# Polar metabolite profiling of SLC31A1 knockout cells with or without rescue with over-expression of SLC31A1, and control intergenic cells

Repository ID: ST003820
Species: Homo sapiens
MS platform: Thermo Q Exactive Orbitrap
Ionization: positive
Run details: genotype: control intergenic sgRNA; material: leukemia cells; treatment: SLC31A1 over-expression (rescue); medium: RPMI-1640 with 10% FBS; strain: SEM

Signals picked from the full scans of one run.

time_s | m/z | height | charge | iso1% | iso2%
106 | 746.569 | 2.3e7 | 1 | 43 | -
106 | 343.154 | 1.1e7 | 1 | 23 | -
106 | 744.590 | 7.6e6 | 1 | 51 | -
107 | 788.616 | 1.2e8 | - | - | -
107 | 393.286 | 9.7e7 | 1 | 24 | 3
107 | 703.575 | 6.5e7 | - | - | -
107 | 734.568 | 2.9e7 | - | - | -
107 | 163.075 | 2.5e7 | - | - | -
107 | 746.606 | 1.7e7 | 1 | 46 | 16
107 | 790.622 | 1.5e7 | 1 | 24 | -
107 | 718.575 | 1.3e7 | - | - | -
107 | 184.073 | 1.2e7 | 1 | 5 | -
107 | 701.558 | 6.0e6 | 1 | 43 | -
107 | 745.557 | 5.2e6 | - | - | -
107 | 87.623 | 3.5e6 | - | - | -
109 | 421.317 | 1.3e7 | 1 | 25 | -
109 | 813.683 | 6.2e6 | 1 | 46 | 22
109 | 774.637 | 6.1e6 | 1 | 47 | 12
109 | 772.621 | 5.9e6 | - | - | -
109 | 448.328 | 4.8e6 | - | - | -
109 | 98.071 | 4.4e6 | - | - | -
111 | 149.060 | 1.2e8 | 1 | 9 | -
111 | 366.285 | 4.3e7 | 1 | 21 | 2
111 | 85.076 | 9.4e6 | - | - | -
111 | 524.372 | 9.2e6 | 1 | 29 | -
111 | 118.065 | 8.2e6 | 1 | 8 | -
111 | 124.087 | 5.2e6 | - | - | -
111 | 474.010 | 4.8e6 | 1 | 17 | 15
111 | 103.087 | 4.6e6 | - | - | -
111 | 352.160 | 3.9e6 | - | - | -
112 | 315.122 | 4.0e7 | 1 | 21 | 2
112 | 332.149 | 2.8e7 | 1 | 20 | 2
112 | 320.243 | 8.4e6 | 1 | 14 | -
112 | 311.185 | 6.2e6 | 1 | 21 | -
112 | 522.356 | 4.0e6 | 1 | 23 | -
114 | 360.180 | 8.7e6 | - | - | -
114 | 105.033 | 5.4e6 | - | - | -
114 | 496.340 | 4.7e6 | 1 | 34 | -
114 | 316.212 | 4.4e6 | - | - | -
115 | 218.139 | 6.3e6 | - | - | -
117 | 228.196 | 8.8e6 | 1 | 13 | -
118 | 264.078 | 1.4e7 | 1 | 15 | 31
118 | 152.107 | 5.8e6 | - | - | -
120 | 243.109 | 7.0e6 | 1 | 9 | -
120 | 251.185 | 6.8e6 | 1 | 16 | -
120 | 245.124 | 6.2e6 | 1 | 10 | -
120 | 361.183 | 6.2e6 | 1 | 18 | -
120 | 159.113 | 4.8e6 | - | - | -
120 | 159.076 | 4.3e6 | - | - | -
122 | 274.201 | 4.6e8 | 1 | 15 | 1
122 | 242.175 | 9.4e7 | 1 | 13 | 1
122 | 335.106 | 4.6e7 | 1 | 17 | 8
122 | 160.043 | 4.0e7 | 1 | 5 | 4
122 | 176.070 | 2.2e7 | 1 | 11 | -
122 | 380.164 | 1.3e7 | 1 | 22 | -
122 | 357.088 | 1.0e7 | 1 | 18 | -
122 | 297.130 | 9.7e6 | 1 | 9 | -
122 | 202.119 | 6.7e6 | - | - | -
122 | 329.157 | 5.8e6 | - | - | -
122 | 413.189 | 5.4e6 | 1 | 17 | 53
122 | 327.141 | 5.1e6 | - | - | -
122 | 111.080 | 4.9e6 | - | - | -
123 | 170.117 | 2.4e8 | 1 | 9 | -
123 | 432.280 | 4.8e6 | 1 | 23 | -
123 | 438.267 | 3.5e6 | - | - | -
125 | 226.180 | 2.1e7 | 1 | 13 | -
125 | 487.224 | 4.3e6 | 1 | 17 | -
125 | 309.127 | 3.7e6 | - | - | -
126 | 228.159 | 1.3e8 | 1 | 12 | -
126 | 459.068 | 2.2e7 | 1 | 23 | 9
126 | 213.098 | 1.5e7 | 1 | 10 | -
126 | 244.191 | 1.3e7 | 1 | 14 | -
126 | 388.254 | 5.7e6 | 1 | 17 | -
126 | 193.143 | 5.6e6 | - | - | -
126 | 401.189 | 5.5e6 | - | - | -
126 | 126.055 | 3.6e6 | - | - | -
128 | 233.124 | 1.3e7 | 1 | 6 | -
128 | 344.228 | 8.7e6 | - | - | -
128 | 126.066 | 8.4e6 | - | - | -
128 | 99.055 | 5.4e6 | - | - | -
128 | 369.163 | 4.8e6 | - | - | -
128 | 322.209 | 3.9e6 | - | - | -
128 | 265.150 | 3.6e6 | - | - | -
130 | 169.072 | 1.8e7 | 1 | 6 | -
130 | 239.149 | 1.6e7 | 1 | 12 | -
130 | 443.198 | 1.4e7 | 1 | 16 | -
130 | 199.083 | 1.3e7 | 1 | 7 | -
130 | 371.165 | 1.3e7 | - | - | -
130 | 285.130 | 1.3e7 | 1 | 9 | 45
130 | 253.104 | 1.2e7 | - | - | -
130 | 112.087 | 1.1e7 | - | - | -
130 | 231.109 | 1.1e7 | - | - | -
130 | 73.076 | 9.3e6 | - | - | -
130 | 317.157 | 8.8e6 | 1 | 9 | -
130 | 201.098 | 8.5e6 | - | - | -
130 | 271.115 | 8.3e6 | - | - | -
130 | 300.202 | 7.4e6 | - | - | -
130 | 302.196 | 6.2e6 | - | - | -
130 | 389.189 | 5.9e6 | - | - | -
130 | 394.241 | 5.9e6 | - | - | -
130 | 190.119 | 5.6e6 | - | - | -
130 | 241.104 | 5.4e6 | - | - | -
130 | 283.175 | 5.0e6 | - | - | -
130 | 263.135 | 5.0e6 | - | - | -
130 | 285.117 | 4.9e6 | - | - | -
130 | 98.071 | 4.5e6 | - | - | -
130 | 288.142 | 4.4e6 | - | - | -
130 | 349.183 | 4.3e6 | - | - | -
130 | 355.147 | 4.3e6 | - | - | -
130 | 305.157 | 4.1e6 | - | - | -
130 | 137.082 | 3.8e6 | - | - | -
130 | 210.098 | 3.7e6 | - | - | -
131 | 192.159 | 2.5e7 | 1 | 10 | -
131 | 357.163 | 8.8e6 | 1 | 10 | 72
131 | 325.137 | 5.8e6 | 1 | 13 | -
131 | 222.032 | 4.7e6 | - | - | -
131 | 515.230 | 4.6e6 | 1 | 17 | -
131 | 445.052 | 4.5e6 | 1 | 18 | -
131 | 118.086 | 4.2e6 | - | - | -
141 | 195.123 | 3.8e7 | - | - | -
141 | 137.071 | 3.9e6 | - | - | -
142 | 73.076 | 8.2e6 | - | - | -
142 | 137.082 | 5.3e6 | - | - | -
142 | 140.082 | 4.5e6 | - | - | -
142 | 101.071 | 4.4e6 | - | - | -
142 | 117.066 | 3.8e6 | - | - | -
142 | 110.071 | 3.7e6 | - | - | -
146 | 114.091 | 1.5e7 | 1 | 7 | -
147 | 85.040 | 7.1e6 | 1 | 4 | -
150 | 85.076 | 1.4e7 | - | - | -
150 | 103.087 | 6.1e6 | - | - | -
152 | 243.106 | 1.6e7 | 1 | 7 | -
154 | 157.072 | 1.6e7 | - | - | -
154 | 172.133 | 1.2e7 | 1 | 10 | -
154 | 327.139 | 7.7e6 | 1 | 10 | -
154 | 399.171 | 5.6e6 | - | - | -
155 | 125.071 | 9.8e6 | 1 | 6 | -
157 | 124.087 | 1.5e7 | 1 | 6 | -
157 | 112.087 | 1.1e7 | - | - | -
157 | 98.071 | 1.0e7 | - | - | -
157 | 73.076 | 9.9e6 | - | - | -
157 | 101.071 | 7.7e6 | - | - | -
157 | 189.098 | 7.4e6 | 1 | 6 | -
157 | 114.066 | 6.8e6 | 1 | 5 | -
157 | 140.082 | 5.5e6 | - | - | -
157 | 137.082 | 5.3e6 | - | - | -
157 | 110.071 | 5.0e6 | - | - | -
157 | 97.076 | 4.2e6 | - | - | -
157 | 117.066 | 3.9e6 | - | - | -
158 | 151.097 | 3.1e7 | 1 | 6 | -
158 | 187.083 | 5.3e6 | - | - | -
160 | 85.076 | 1.9e7 | 1 | 5 | -
160 | 103.087 | 7.0e6 | - | - | -
160 | 119.082 | 3.8e6 | - | - | -
162 | 241.091 | 3.5e6 | 1 | 9 | -
163 | 168.123 | 6.9e6 | 1 | 7 | -
170 | 101.071 | 8.6e6 | - | - | -
171 | 111.055 | 7.9e6 | 1 | 6 | -
173 | 315.139 | 3.9e6 | - | - | -
174 | 140.082 | 6.2e6 | - | - | -
174 | 137.082 | 6.2e6 | - | - | -
174 | 117.066 | 3.8e6 | - | - | -
174 | 154.098 | 3.5e6 | - | - | -
176 | 157.061 | 3.7e6 | 1 | 8 | -
179 | 155.081 | 5.3e7 | 1 | 7 | -
179 | 85.076 | 1.3e7 | - | - | -
179 | 103.087 | 4.6e6 | - | - | -
181 | 250.201 | 2.6e7 | 1 | 12 | -
181 | 112.087 | 2.3e7 | 1 | 6 | -
181 | 100.076 | 2.2e7 | 1 | 5 | -
181 | 73.076 | 1.8e7 | - | - | -
181 | 98.071 | 1.4e7 | - | - | -
181 | 137.082 | 1.2e7 | - | - | -
181 | 101.071 | 1.2e7 | - | - | -
181 | 140.082 | 1.1e7 | - | - | -
181 | 110.071 | 1.0e7 | - | - | -
181 | 122.071 | 8.5e6 | - | - | -
181 | 117.066 | 7.6e6 | - | - | -
181 | 151.098 | 7.4e6 | - | - | -
181 | 154.097 | 7.4e6 | - | - | -
181 | 114.091 | 7.4e6 | - | - | -
181 | 166.098 | 6.9e6 | 1 | 9 | -
181 | 126.066 | 5.8e6 | - | - | -
181 | 170.092 | 5.6e6 | - | - | -
181 | 152.082 | 5.4e6 | - | - | -
181 | 167.093 | 5.2e6 | - | - | -
181 | 113.071 | 5.1e6 | - | - | -
181 | 125.082 | 5.1e6 | - | - | -
181 | 158.118 | 5.0e6 | - | - | -
181 | 156.077 | 5.0e6 | - | - | -
181 | 218.175 | 4.9e6 | 1 | 12 | -
181 | 202.180 | 4.9e6 | - | - | -
181 | 137.071 | 4.7e6 | - | - | -
181 | 179.093 | 4.7e6 | - | - | -
181 | 139.098 | 4.3e6 | - | - | -
181 | 193.108 | 4.2e6 | - | - | -
181 | 128.082 | 4.1e6 | - | - | -
181 | 111.092 | 3.9e6 | - | - | -
181 | 163.098 | 3.9e6 | - | - | -
181 | 131.081 | 3.9e6 | - | - | -
